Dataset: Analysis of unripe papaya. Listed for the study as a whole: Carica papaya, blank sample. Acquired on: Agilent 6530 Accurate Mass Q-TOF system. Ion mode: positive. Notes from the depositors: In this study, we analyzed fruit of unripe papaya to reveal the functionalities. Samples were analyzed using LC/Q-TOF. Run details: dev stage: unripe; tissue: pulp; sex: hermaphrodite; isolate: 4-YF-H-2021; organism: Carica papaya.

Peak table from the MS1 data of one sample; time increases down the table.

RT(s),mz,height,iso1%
1029,153.033,1.3e3,-
1030,223.989,1.6e3,-
1031,520.329,3.3e3,-
1034,158.964,3.0e3,-
1035,282.206,1.4e3,-
1038,140.954,1.5e3,-
1038,182.973,1.3e3,-
1038,223.988,2.1e3,-
1038,152.036,1.2e3,-
1039,223.986,2.0e3,-
1041,400.120,2.3e3,19
1042,355.257,2.1e3,-
1043,158.964,3.0e3,-
1044,223.987,1.8e3,-
1046,223.991,1.5e3,-
1047,564.360,2.2e3,-
1047,149.953,1.6e3,-
1047,168.052,2.2e3,-
1050,158.965,3.0e3,-
1051,198.940,1.2e3,-
1051,143.001,2.4e3,-
1052,149.952,1.7e3,-
1054,140.954,1.3e3,-
1056,374.143,2.7e3,-
1056,325.219,1.2e3,-
1057,374.147,2.2e3,32
1057,152.037,1.5e3,-
1057,149.950,1.5e3,-
1058,158.000,1.3e3,-
1059,168.051,2.4e3,-
1059,143.002,1.9e3,-
1063,122.964,1.8e3,-
1065,168.050,2.5e3,-
1066,112.006,2.0e3,-
1066,152.033,1.4e3,-
1066,128.024,1.2e3,-
1070,128.024,1.3e3,-
1071,325.222,2.6e3,-
1072,364.209,1.3e3,-
1072,325.223,2.3e3,-
1073,168.050,2.7e3,-
1074,223.988,1.7e3,-
1074,149.952,1.8e3,-
1074,550.324,1.3e3,-
1078,158.001,1.5e3,-
1080,379.092,1.8e3,-
1080,395.069,1.4e3,-
1081,158.964,2.5e3,-
1082,172.131,1.9e3,-
1082,172.133,1.8e3,-
1083,182.967,1.3e3,-
1083,158.967,2.2e3,-
1084,143.001,2.4e3,-
1085,223.988,1.8e3,-
1086,152.036,1.2e3,-
1086,182.970,1.2e3,-
1088,158.003,1.3e3,-
1090,223.987,1.7e3,-
1091,354.174,1.4e3,-
1095,198.938,1.3e3,-
1095,140.953,1.3e3,-
1097,271.208,3.9e3,-
1097,379.247,1.5e3,52
1100,223.985,1.5e3,-
1101,168.049,3.0e3,-
1101,251.184,1.6e3,-
1103,223.989,2.0e3,-
1103,158.964,2.8e3,-
1103,239.190,1.3e3,-
1104,152.036,1.2e3,-
1104,396.186,2.2e3,23
1105,122.965,1.5e3,-
1105,619.174,1.7e3,44
1106,163.132,1.5e3,-
1106,182.968,1.3e3,-
1108,369.275,1.5e3,-
1110,369.270,1.5e3,-
1110,112.007,1.9e3,-
1112,128.025,1.2e3,-
1114,149.952,1.8e3,-
1114,198.940,1.2e3,-
1115,251.186,3.5e3,-
1116,158.966,2.5e3,-
1117,168.050,2.6e3,-
1119,369.275,1.5e3,-
1120,223.988,1.9e3,-
1123,207.159,1.4e3,-
1124,182.968,1.2e3,-
1124,151.949,1.3e3,-
1126,223.987,1.7e3,-
1127,182.969,1.5e3,-
1127,152.037,1.2e3,-
1128,922.010,1.8e3,-
1129,182.974,1.2e3,-
1131,158.002,1.3e3,-
1133,207.159,2.1e3,-
1134,223.989,1.7e3,-
1138,158.965,2.7e3,-
1140,143.001,2.2e3,-
1142,143.000,1.9e3,-
